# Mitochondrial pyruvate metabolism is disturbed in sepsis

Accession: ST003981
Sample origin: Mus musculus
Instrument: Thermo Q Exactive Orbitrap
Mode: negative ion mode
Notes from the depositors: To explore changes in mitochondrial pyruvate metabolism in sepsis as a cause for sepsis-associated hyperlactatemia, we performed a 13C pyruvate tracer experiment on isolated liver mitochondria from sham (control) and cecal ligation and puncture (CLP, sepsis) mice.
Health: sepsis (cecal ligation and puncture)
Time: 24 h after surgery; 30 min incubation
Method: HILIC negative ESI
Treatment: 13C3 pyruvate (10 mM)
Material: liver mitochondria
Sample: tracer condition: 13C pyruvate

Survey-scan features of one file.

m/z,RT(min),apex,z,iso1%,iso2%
130.944,19.97,1.1e7,-,-,-
251.111,19.98,5.1e5,-,-,-
141.017,20.01,1.4e7,-,-,-
100.077,20.01,4.9e5,-,-,-
214.108,20.04,2.4e6,1,12,-
116.928,20.09,1.3e7,-,-,-
169.087,20.09,1.3e6,-,-,-
147.041,20.09,1.0e6,-,-,-
125.097,20.09,8.3e5,-,-,-
141.017,20.10,1.4e7,-,-,-
147.030,20.10,1.5e6,-,-,-
141.017,20.18,1.4e7,-,-,-
256.227,20.20,8.2e5,-,-,-
621.037,20.21,6.3e5,1,21,22
154.124,20.23,9.2e5,-,-,-
130.944,20.31,1.2e7,-,-,-
200.129,20.36,4.1e6,1,11,-
189.077,20.37,5.5e5,-,-,-
115.040,20.44,4.9e6,-,-,-
130.944,20.45,1.2e7,-,-,-
103.040,20.45,5.9e6,-,-,-
298.201,20.45,4.9e5,-,-,-
159.103,20.47,1.3e7,-,-,-
130.944,20.50,1.2e7,-,-,-
147.030,20.55,1.6e6,-,-,-
639.034,20.63,8.9e5,-,-,-
182.118,20.64,6.2e6,-,-,-
784.148,20.65,3.6e6,1,30,-
161.045,20.67,6.5e6,-,-,-
191.019,20.67,2.7e6,-,-,-
88.988,20.67,8.5e5,-,-,-
660.012,20.68,6.4e5,-,-,-
183.122,20.69,6.9e5,-,-,-
505.988,20.69,5.0e5,-,-,-
638.030,20.70,5.2e6,-,-,-
272.113,20.70,9.9e5,1,18,-
277.154,20.75,1.7e6,1,17,-
142.124,20.78,8.6e6,-,-,-
130.944,20.79,1.2e7,-,-,-
241.105,20.79,1.3e6,-,-,-
318.510,20.79,9.3e5,-,-,-
160.106,20.82,1.2e7,-,-,-
161.107,20.86,7.5e5,-,-,-
130.944,20.87,1.1e7,-,-,-
142.124,20.87,1.1e7,-,-,-
168.103,20.90,8.7e5,-,-,-
295.201,20.90,7.6e5,-,-,-
730.157,20.90,7.2e5,1,25,-
122.061,20.91,7.9e5,-,-,-
142.124,20.92,1.5e7,1,9,-
116.928,20.92,1.2e7,-,-,-
147.030,20.92,1.6e6,-,-,-
168.066,20.92,1.3e6,-,-,-
280.210,20.92,5.6e5,-,-,-
187.117,20.93,7.4e5,-,-,-
159.106,20.93,7.4e5,-,-,-
279.206,20.95,3.1e6,-,-,-
137.085,20.95,6.2e5,-,-,-
339.227,20.96,1.9e6,-,-,-
253.118,20.96,6.7e5,-,-,-
256.118,21.01,2.0e6,1,14,-
115.076,21.01,1.3e6,-,-,-
130.944,21.01,1.3e7,-,-,-
186.113,21.02,7.4e6,-,-,-
313.212,21.02,1.5e6,-,-,-
744.082,21.08,1.1e6,1,24,-
424.153,21.09,5.9e5,-,-,-
142.124,21.10,8.4e6,-,-,-
253.191,21.10,7.1e5,-,-,-
652.046,21.11,8.0e5,-,-,-
185.027,21.14,4.6e6,-,-,-
144.103,21.14,8.7e5,-,-,-
302.196,21.15,7.0e5,-,-,-
212.165,21.19,4.6e6,1,13,-
272.186,21.19,1.8e6,1,15,-
371.536,21.19,1.7e6,-,-,-
326.196,21.19,1.2e6,-,-,-
187.061,21.19,1.2e6,-,-,-
147.030,21.25,1.6e6,-,-,-
243.123,21.25,8.0e5,-,-,-
116.928,21.27,1.2e7,-,-,-
312.180,21.27,8.3e5,-,-,-
227.128,21.28,2.4e6,1,12,-
286.237,21.28,1.9e6,-,-,-
245.139,21.30,4.7e5,-,-,-
252.123,21.31,1.4e6,-,-,-
100.934,21.33,9.3e6,-,-,-
113.097,21.33,8.3e6,1,8,-
115.040,21.34,4.9e6,-,-,-
239.089,21.35,7.6e5,-,-,-
352.156,21.36,1.6e6,1,18,-
271.154,21.36,6.3e5,-,-,-
130.944,21.39,1.5e7,1,1,-
116.928,21.39,1.3e7,-,-,-
90.019,21.39,5.2e6,-,-,-
143.071,21.39,2.8e6,1,8,-
246.134,21.39,9.4e5,-,-,-
215.092,21.39,5.6e5,-,-,-
87.009,21.40,6.4e6,-,-,-
214.144,21.45,2.2e6,-,-,-
130.944,21.46,1.5e7,-,-,-
210.150,21.46,1.2e7,1,13,-
214.108,21.46,2.8e6,1,9,-
269.113,21.46,6.5e5,-,-,-
244.118,21.48,1.2e6,1,12,-
244.155,21.53,1.1e7,1,13,-
115.920,21.55,7.3e5,-,-,-
130.087,21.56,6.6e5,-,-,-
116.928,21.57,1.0e7,-,-,-
174.077,21.59,6.1e5,-,-,-
298.237,21.60,6.8e5,-,-,-
395.148,21.63,6.9e5,-,-,-
298.128,21.63,6.8e5,-,-,-
130.944,21.66,1.2e7,-,-,-
173.082,21.66,3.3e6,1,9,-
821.182,21.66,6.5e5,1,28,-
213.132,21.72,3.8e6,1,5,-
128.108,21.72,1.9e6,-,-,-
147.020,21.73,8.1e5,-,-,-
172.106,21.74,5.6e5,-,-,-
464.104,21.75,5.8e5,-,-,-
115.040,21.76,4.6e6,-,-,-
157.087,21.77,7.9e6,-,-,-
171.103,21.77,5.6e6,-,-,-
184.098,21.77,5.0e6,1,10,-
153.056,21.77,2.2e6,1,8,-
216.124,21.77,1.3e6,1,11,-
134.895,21.78,4.7e5,-,-,-
277.154,21.81,1.2e6,1,18,-
156.103,21.82,1.4e7,1,9,-
242.103,21.82,9.0e5,-,-,-
317.206,21.82,5.7e5,-,-,-
441.296,21.82,5.1e5,-,-,-
288.180,21.86,1.2e7,1,15,-
130.944,21.91,1.4e7,-,-,-
116.928,21.91,1.0e7,-,-,-
274.165,21.91,1.9e6,-,-,-
192.139,21.91,1.7e6,-,-,-
230.139,21.91,1.3e6,-,-,-
264.136,21.91,8.0e5,-,-,-
194.118,21.91,7.2e5,-,-,-
316.175,21.91,5.1e5,-,-,-
211.097,21.91,4.9e5,-,-,-
280.154,21.97,8.9e5,1,22,-
130.944,21.98,1.3e7,-,-,-
311.139,22.07,5.7e5,-,-,-
130.944,22.08,1.2e7,-,-,-
337.284,22.08,4.7e5,-,-,-
272.186,22.12,5.7e6,1,16,-
130.944,22.14,1.3e7,1,1,-
284.222,22.14,4.0e6,1,16,-
231.106,22.14,5.2e5,-,-,-
199.097,22.16,8.4e5,-,-,-
273.181,22.21,6.0e5,-,-,-
158.119,22.22,7.0e6,-,-,-
268.118,22.22,3.3e6,1,15,-
185.082,22.22,3.0e6,1,11,-
198.113,22.22,2.3e6,-,-,-
168.139,22.22,2.0e6,-,-,-
154.124,22.22,7.4e5,-,-,-
230.103,22.23,4.9e6,-,-,-
325.248,22.23,5.4e5,-,-,-
286.237,22.24,2.2e6,-,-,-
225.132,22.24,5.9e5,-,-,-
159.122,22.26,5.9e5,-,-,-
231.171,22.26,5.1e5,-,-,-
382.548,22.27,1.6e6,2,24,-
125.061,22.28,2.0e6,-,-,-
174.113,22.28,1.2e6,-,-,-
196.061,22.30,4.1e6,1,10,-
201.124,22.30,1.4e6,-,-,-
766.106,22.31,2.3e6,1,25,-
227.176,22.32,1.4e6,-,-,-
255.134,22.33,7.2e5,-,-,-
224.129,22.34,4.2e6,-,-,-
200.165,22.34,5.6e5,-,-,-
226.108,22.35,1.6e6,-,-,-
130.944,22.36,1.3e7,-,-,-
240.123,22.40,5.2e6,-,-,-
168.989,22.40,1.2e6,-,-,-
212.979,22.40,7.3e5,-,-,-
237.160,22.42,9.3e5,-,-,-
142.087,22.44,3.8e6,1,8,-
241.127,22.45,6.7e5,-,-,-
254.085,22.46,7.6e5,-,-,-
283.165,22.47,5.0e5,-,-,-
269.087,22.50,9.3e6,-,-,-
213.124,22.50,2.5e6,1,11,-
130.944,22.51,1.5e7,1,1,-
283.117,22.51,1.0e6,1,15,-
314.269,22.51,8.0e5,-,-,-
266.139,22.52,1.4e6,-,-,-
230.139,22.52,1.4e6,1,13,-
130.944,22.58,1.5e7,-,-,-
201.077,22.59,1.8e6,1,10,-
274.201,22.59,1.4e6,-,-,-
191.019,22.59,1.3e6,-,-,-
88.988,22.59,5.1e5,-,-,-
209.165,22.60,7.7e6,1,13,-
270.243,22.60,5.7e6,-,-,-
